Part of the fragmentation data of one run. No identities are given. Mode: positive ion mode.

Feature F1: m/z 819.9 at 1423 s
Tall (over 30%)	820.2,796.2,782.4,772.9,740.2,506.3
Medium (5 to 30%)	811.7,809.6,803.3,623.6,548.3,526.4,428.8,427.9

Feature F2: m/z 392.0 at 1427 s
Tall (over 30%)	278.7,260.4,166.6,148.9
Medium (5 to 30%)	279.6,278.0,112.7
Short (up to 5%)	259.6,180.6

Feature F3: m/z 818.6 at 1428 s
Tall (over 30%)	817.0,804.2,754.3,707.2,675.5,623.0,519.6,479.2
Medium (5 to 30%)	718.3,522.5,427.9,420.7,413.2,342.5

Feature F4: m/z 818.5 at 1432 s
Tall (over 30%)	809.4,802.6,792.8,687.1,623.1,609.7,428.0
Medium (5 to 30%)	745.8,697.2,607.6,589.5,474.8,427.0,353.7

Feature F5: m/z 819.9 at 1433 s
Tall (over 30%)	623.7
Medium (5 to 30%)	804.1,801.3,796.7,794.5,738.9,718.7,689.0,672.9,672.1,661.0,635.0,413.0,304.8

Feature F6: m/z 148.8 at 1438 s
Tall (over 30%)	148.8,134.4,116.5
Medium (5 to 30%)	131.7
Short (up to 5%)	72.6

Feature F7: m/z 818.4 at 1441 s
Tall (over 30%)	816.9,808.2,739.0,635.0
Medium (5 to 30%)	799.0,762.1,761.5,753.8,725.6,709.7,656.0,638.3,548.0,365.7

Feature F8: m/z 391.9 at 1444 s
Tall (over 30%)	278.6,260.3,166.6,148.8
Medium (5 to 30%)	259.4

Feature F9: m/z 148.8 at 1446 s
Tall (over 30%)	148.9,134.3,116.5
Medium (5 to 30%)	136.5,130.6,104.5
Short (up to 5%)	114.6

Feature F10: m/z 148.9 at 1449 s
Tall (over 30%)	148.8,116.6
Medium (5 to 30%)	134.5,130.7,115.9

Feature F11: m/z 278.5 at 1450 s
Tall (over 30%)	166.6
Medium (5 to 30%)	278.8,250.5,249.2
Short (up to 5%)	264.5

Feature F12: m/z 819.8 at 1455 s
Tall (over 30%)	820.1,800.7,788.4,749.7,690.0,657.5,535.7,526.9,503.4,429.1,412.0
Medium (5 to 30%)	791.9,756.2,613.0

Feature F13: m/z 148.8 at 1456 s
Tall (over 30%)	148.8,134.5,116.5
Medium (5 to 30%)	133.4,124.0
Short (up to 5%)	115.4

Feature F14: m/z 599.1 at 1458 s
Tall (over 30%)	542.2,362.9
Medium (5 to 30%)	599.1,580.8,486.3,418.6,411.2,355.6,306.5,299.4,243.4
Short (up to 5%)	543.1,362.1

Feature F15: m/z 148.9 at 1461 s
Tall (over 30%)	148.8,116.5
Medium (5 to 30%)	134.3,130.6,106.6
Short (up to 5%)	102.7

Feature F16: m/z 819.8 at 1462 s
Tall (over 30%)	820.0,795.6,773.1,768.6,755.4,733.8,712.4,700.9,691.5,625.1,504.6,428.8
Medium (5 to 30%)	779.6,651.2

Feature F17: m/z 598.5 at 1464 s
Tall (over 30%)	541.7
Medium (5 to 30%)	486.1,485.3,418.1,362.1,355.0,306.0
Short (up to 5%)	299.4

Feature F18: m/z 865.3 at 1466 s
Tall (over 30%)	865.1,506.4,474.9
Medium (5 to 30%)	863.6,505.6,505.0,492.3,491.3,488.6,352.3,334.6
Short (up to 5%)	489.8,380.4,366.3

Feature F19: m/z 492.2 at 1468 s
Tall (over 30%)	435.2,414.6,411.4,410.3,397.0,379.8,371.9,366.3,361.7,352.3,285.5,279.0,267.6,242.4

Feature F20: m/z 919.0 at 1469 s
Tall (over 30%)	889.8,873.8,859.6,855.0,853.2,767.3,737.1,730.9,728.5,707.0,550.2,545.5,543.7,541.8

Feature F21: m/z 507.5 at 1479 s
Tall (over 30%)	498.0,488.8,475.9,427.2,426.5,412.4,395.3,388.2,377.5,369.4,337.5,319.6,261.6,207.7

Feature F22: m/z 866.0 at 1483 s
Tall (over 30%)	866.2,507.4,506.3,492.0,474.9
Medium (5 to 30%)	505.1,500.3,493.2,490.9,489.8,475.8,366.3,352.5,334.6

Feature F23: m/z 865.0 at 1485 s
Tall (over 30%)	865.1,506.5,491.7,474.9
Medium (5 to 30%)	505.6,492.6,380.3,366.0,362.8,352.5,351.4,348.7,334.5,316.7

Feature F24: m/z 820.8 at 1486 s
Tall (over 30%)	821.2,774.9,640.1,636.1,625.1,429.5
Medium (5 to 30%)	810.9,802.3,785.4,781.6,526.9,464.7,458.5,430.8

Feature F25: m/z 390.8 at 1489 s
Tall (over 30%)	278.6,166.7,148.8
Medium (5 to 30%)	260.5,259.7

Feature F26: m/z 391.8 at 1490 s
Tall (over 30%)	278.6,260.3,166.6,148.9
Medium (5 to 30%)	162.8,112.5

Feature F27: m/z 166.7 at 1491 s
Tall (over 30%)	148.8,119.8
Medium (5 to 30%)	166.7,165.1,162.9,152.2
Short (up to 5%)	133.6

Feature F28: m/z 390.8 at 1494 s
Tall (over 30%)	278.6,166.6,148.9
Medium (5 to 30%)	260.4,162.8
Short (up to 5%)	180.5,112.5

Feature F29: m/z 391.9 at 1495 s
Tall (over 30%)	278.6,260.3,166.6,148.9
Short (up to 5%)	180.6

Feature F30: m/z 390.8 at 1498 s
Tall (over 30%)	278.6,166.7,148.9
Medium (5 to 30%)	260.3,112.6
Short (up to 5%)	180.6,162.8

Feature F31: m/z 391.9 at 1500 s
Tall (over 30%)	278.6,260.4,166.7,148.8
Medium (5 to 30%)	259.4
Short (up to 5%)	180.5,162.9

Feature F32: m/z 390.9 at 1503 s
Tall (over 30%)	278.7,166.6,148.9
Medium (5 to 30%)	278.1,260.3
Short (up to 5%)	259.3,180.6

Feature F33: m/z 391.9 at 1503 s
Tall (over 30%)	278.6,260.5,166.7,148.9
Medium (5 to 30%)	279.6,277.9,259.8

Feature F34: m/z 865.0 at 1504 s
Tall (over 30%)	865.1,506.3,491.5,474.9
Medium (5 to 30%)	707.1,505.3,502.1,492.4,490.2,394.2,334.6,316.7
Short (up to 5%)	804.5,366.3

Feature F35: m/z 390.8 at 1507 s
Tall (over 30%)	278.6,166.7,148.9
Medium (5 to 30%)	260.3
Short (up to 5%)	180.6

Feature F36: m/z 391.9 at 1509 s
Tall (over 30%)	278.6,260.3,166.7,148.9
Medium (5 to 30%)	278.0,162.9,112.5

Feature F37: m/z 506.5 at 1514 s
Tall (over 30%)	506.3,498.0,491.8,448.7,443.2,394.0,390.8,376.5,368.3,350.6,340.7,299.1,269.0
Medium (5 to 30%)	392.9

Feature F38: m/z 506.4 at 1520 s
Tall (over 30%)	506.5,492.1,491.1,470.1,457.8,449.0,434.9,393.1,382.6,322.1,311.0
Medium (5 to 30%)	483.1,479.4,334.5

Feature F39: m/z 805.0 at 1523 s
Tall (over 30%)	414.0,413.1
Medium (5 to 30%)	412.4
Short (up to 5%)	660.3

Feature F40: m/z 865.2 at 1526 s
Tall (over 30%)	865.0,506.2,474.9
Medium (5 to 30%)	505.3,502.5,492.2,491.1,489.9,474.3,366.1,352.2,348.6,334.5,316.8

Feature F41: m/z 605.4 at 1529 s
Tall (over 30%)	605.1,549.2,493.1
Medium (5 to 30%)	594.9,425.7,418.6

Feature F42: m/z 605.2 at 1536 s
Tall (over 30%)	549.1,493.0
Medium (5 to 30%)	605.1,595.0,425.6,410.1,369.4

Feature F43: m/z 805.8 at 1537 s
Tall (over 30%)	413.9
Medium (5 to 30%)	759.5,756.6,624.4,547.7,457.4,432.4,431.1,415.0,412.7

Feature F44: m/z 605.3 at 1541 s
Tall (over 30%)	549.1,493.0
Medium (5 to 30%)	605.1,594.9,425.6
Short (up to 5%)	369.7

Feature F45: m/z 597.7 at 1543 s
Tall (over 30%)	541.3,417.7,361.5
Medium (5 to 30%)	580.0,578.9,498.2,485.0,466.7,410.8,409.9,362.1,354.7,305.5,298.7

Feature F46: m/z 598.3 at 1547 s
Tall (over 30%)	541.5,417.9
Medium (5 to 30%)	580.1,542.2,540.8,486.0,485.2,466.8,418.7,410.7,362.3,361.6,354.8,305.7

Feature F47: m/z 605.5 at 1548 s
Tall (over 30%)	605.2,549.2,493.2
Medium (5 to 30%)	594.9,425.8

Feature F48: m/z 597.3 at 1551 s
Tall (over 30%)	578.9,541.2,485.1,417.5,361.6,305.7
Medium (5 to 30%)	597.1,498.4,484.4,466.9,410.3,386.2,354.4,298.5

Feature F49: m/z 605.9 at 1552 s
Tall (over 30%)	549.3
Medium (5 to 30%)	595.0,493.2,425.9

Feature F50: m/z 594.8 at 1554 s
Tall (over 30%)	546.1,539.0,514.6,513.9,496.4,482.8,478.6,478.0,440.8,384.5,380.4,368.4,334.1,316.7

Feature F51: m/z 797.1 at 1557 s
Tall (over 30%)	797.1,723.4,666.0,423.8
Medium (5 to 30%)	769.0,758.0,693.5,680.9,623.8

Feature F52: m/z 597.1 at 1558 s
Tall (over 30%)	541.0,417.4,361.5
Medium (5 to 30%)	597.1,578.9,498.5,485.0,466.7,354.6,353.9,305.6,298.4,249.6,242.5

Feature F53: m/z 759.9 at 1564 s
Tall (over 30%)	760.0,740.2,680.9,502.2,358.5
Medium (5 to 30%)	722.8,663.9,619.4,503.8,429.9,386.4,311.4,281.8,268.9

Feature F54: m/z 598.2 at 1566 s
Tall (over 30%)	541.4,417.7
Medium (5 to 30%)	578.9,542.1,485.3,418.4,410.9,390.8,362.5,361.7,354.7,306.3,305.6,298.5

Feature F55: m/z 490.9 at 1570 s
Tall (over 30%)	410.2,378.7,266.7
Medium (5 to 30%)	490.9,425.6,418.0,409.4,395.7,378.0,283.5,280.5,262.7,248.4,244.6

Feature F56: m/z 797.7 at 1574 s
Tall (over 30%)	777.5,761.0,739.2,711.7,696.2,640.2,592.4
Medium (5 to 30%)	593.0

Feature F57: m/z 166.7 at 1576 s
Tall (over 30%)	148.9,134.7
Medium (5 to 30%)	166.6,162.6,137.7,119.8,106.7,56.5
Short (up to 5%)	120.8

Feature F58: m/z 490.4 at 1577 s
Tall (over 30%)	409.2,378.6,284.3,266.6
Medium (5 to 30%)	490.0,472.8,441.1,434.5,425.6,410.2,361.5,329.0,280.1,190.2

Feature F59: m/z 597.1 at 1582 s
Tall (over 30%)	541.0,484.9,417.4,361.8
Medium (5 to 30%)	578.9,498.3,466.7,462.7,410.4,361.1,354.4,305.5,298.4,249.5

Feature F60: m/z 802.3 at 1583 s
Tall (over 30%)	802.0,780.0,779.1,737.7,692.5,679.7,678.6,645.9
Medium (5 to 30%)	770.4,735.3,672.5,615.4

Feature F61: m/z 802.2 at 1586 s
Tall (over 30%)	802.5,793.1,769.4,544.3,398.3

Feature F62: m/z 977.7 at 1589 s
Tall (over 30%)	969.2,859.9,668.4,603.0,352.7
Medium (5 to 30%)	960.3,846.2,645.2,588.4,492.4,396.8

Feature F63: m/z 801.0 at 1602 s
Tall (over 30%)	801.2,701.0,671.8,398.3
Medium (5 to 30%)	740.8

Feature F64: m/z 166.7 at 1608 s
Tall (over 30%)	166.7,148.8,119.8
Medium (5 to 30%)	152.8,150.4,134.4,133.4,73.7
Short (up to 5%)	130.9

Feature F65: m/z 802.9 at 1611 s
Tall (over 30%)	803.3,607.1,584.7
Medium (5 to 30%)	755.1,736.7,734.5,714.4,677.0,609.4

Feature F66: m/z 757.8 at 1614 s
Tall (over 30%)	739.2,701.0,502.8,428.8,298.2
Medium (5 to 30%)	646.3,562.8,562.2,478.1,414.9,329.6,297.5,268.6,266.9

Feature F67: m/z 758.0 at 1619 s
Tall (over 30%)	577.6,502.8,298.4,280.8
Medium (5 to 30%)	677.8,644.9,595.0,552.7,428.7,414.8,357.5,312.3,294.8,237.9

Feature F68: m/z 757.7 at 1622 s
Tall (over 30%)	444.6,358.4,298.5
Medium (5 to 30%)	676.3,662.7,534.2,514.1,502.8,428.7,344.6,341.7,284.1,282.7,280.9

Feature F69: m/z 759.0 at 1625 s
Tall (over 30%)	502.7,428.7,298.4
Medium (5 to 30%)	740.6,518.5,503.7,429.7,358.4,354.7,343.8,312.4,299.4,280.8,266.8

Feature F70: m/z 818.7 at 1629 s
Tall (over 30%)	818.3,671.3,622.6
Medium (5 to 30%)	803.2,800.0,772.3,724.5,702.3,623.6,557.7

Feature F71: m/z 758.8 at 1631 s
Tall (over 30%)	502.6,428.8,298.4
Medium (5 to 30%)	740.5,414.7,358.3,312.4,282.5,280.8,266.7

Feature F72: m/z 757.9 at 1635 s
Tall (over 30%)	699.4,502.7,428.8,312.6,298.4,297.6,280.7
Medium (5 to 30%)	644.6,372.3,358.6,344.4,296.5,284.7,266.7

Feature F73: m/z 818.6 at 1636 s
Tall (over 30%)	818.8,807.6,803.8,770.9,638.5
Medium (5 to 30%)	801.6,800.7,781.2,661.0,656.7,504.9,503.8,445.0,300.5

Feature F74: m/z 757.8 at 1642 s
Tall (over 30%)	502.6,298.4
Medium (5 to 30%)	671.4,459.8,386.6,372.7,349.0,297.1,284.6,282.4,280.9
Short (up to 5%)	358.4,312.5

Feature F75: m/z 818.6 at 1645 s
Tall (over 30%)	819.0,709.7,698.0
Medium (5 to 30%)	802.1,787.3,775.8,756.5,747.0,703.8,680.4,622.9,530.1,428.8,292.5

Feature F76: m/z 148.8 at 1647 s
Tall (over 30%)	148.7,134.3,116.5
Short (up to 5%)	115.9

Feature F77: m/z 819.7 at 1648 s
Tall (over 30%)	819.6,790.3,737.7,587.9
Medium (5 to 30%)	776.6,728.6,624.5,623.1,432.9

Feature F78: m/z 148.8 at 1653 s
Tall (over 30%)	148.9,116.5
Medium (5 to 30%)	134.3

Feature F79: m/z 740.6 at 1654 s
Tall (over 30%)	722.6,704.1,684.5,658.9,658.3,628.0,625.5,624.9,546.6,517.2,470.1,467.2
Medium (5 to 30%)	495.0,310.3

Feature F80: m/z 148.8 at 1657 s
Tall (over 30%)	148.8,116.5
Medium (5 to 30%)	134.4

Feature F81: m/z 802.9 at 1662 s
Tall (over 30%)	803.2,796.3,784.7,736.2,622.7,460.9,347.9
Medium (5 to 30%)	786.9,772.6,757.2,729.5

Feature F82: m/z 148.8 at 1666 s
Tall (over 30%)	148.8,134.3,116.5
Medium (5 to 30%)	130.7,129.6,120.7

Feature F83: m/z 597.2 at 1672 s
Tall (over 30%)	578.9,541.1,485.0,417.6,361.5,354.5
Medium (5 to 30%)	596.9,498.4,484.1,466.7,410.1,305.6,298.3,242.4

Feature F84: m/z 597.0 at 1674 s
Tall (over 30%)	578.9,541.0,484.8,466.7,417.5,361.6,354.4,305.5
Medium (5 to 30%)	498.3,483.9,410.1,298.4,249.4,242.6

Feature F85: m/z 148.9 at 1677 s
Tall (over 30%)	148.8,116.5
Medium (5 to 30%)	134.3

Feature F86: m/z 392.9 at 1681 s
Tall (over 30%)	279.7,278.6,261.3,166.6,149.9,148.8
Medium (5 to 30%)	392.7,280.6,260.3,259.3,167.6,162.7,150.9,112.6

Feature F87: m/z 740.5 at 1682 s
Tall (over 30%)	740.3,722.6,630.5,582.1,532.2
Medium (5 to 30%)	725.9,711.8,639.4,483.3,467.3
Short (up to 5%)	694.1

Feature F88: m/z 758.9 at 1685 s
Tall (over 30%)	502.6,428.8,298.5
Medium (5 to 30%)	740.6,533.1,358.2,354.8,312.5,294.4,282.6,280.8,266.6,264.9
Short (up to 5%)	417.9

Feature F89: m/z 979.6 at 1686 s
Tall (over 30%)	502.6,428.7,358.3
Medium (5 to 30%)	979.4,620.1,414.8,372.4,354.6,344.8,342.7,327.0,312.5,298.5,280.8

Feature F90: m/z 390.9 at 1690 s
Tall (over 30%)	278.6,166.6,148.8
Medium (5 to 30%)	277.9,260.4,259.5
Short (up to 5%)	162.8

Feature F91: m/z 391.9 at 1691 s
Tall (over 30%)	278.6,260.3,166.6,148.9
Medium (5 to 30%)	180.7
Short (up to 5%)	277.6,162.9,112.6

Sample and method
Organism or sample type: Pseudomonas aeruginosa
MS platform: LCQ Advantage
Study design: Pseudomonas aeruginosa PA14 was grown with or without the bile acid taurolithocholic acid (TLCA) to see how it alters specialized metabolism. Extracts were separated into fractions A-G and analysed by tandem MS, with media-only and media plus TLCA controls.
Strain: PA14
Treatment: untreated
Project: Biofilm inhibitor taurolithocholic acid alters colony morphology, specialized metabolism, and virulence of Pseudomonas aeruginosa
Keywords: Bile acids, biofilms, taurolithocholic acid
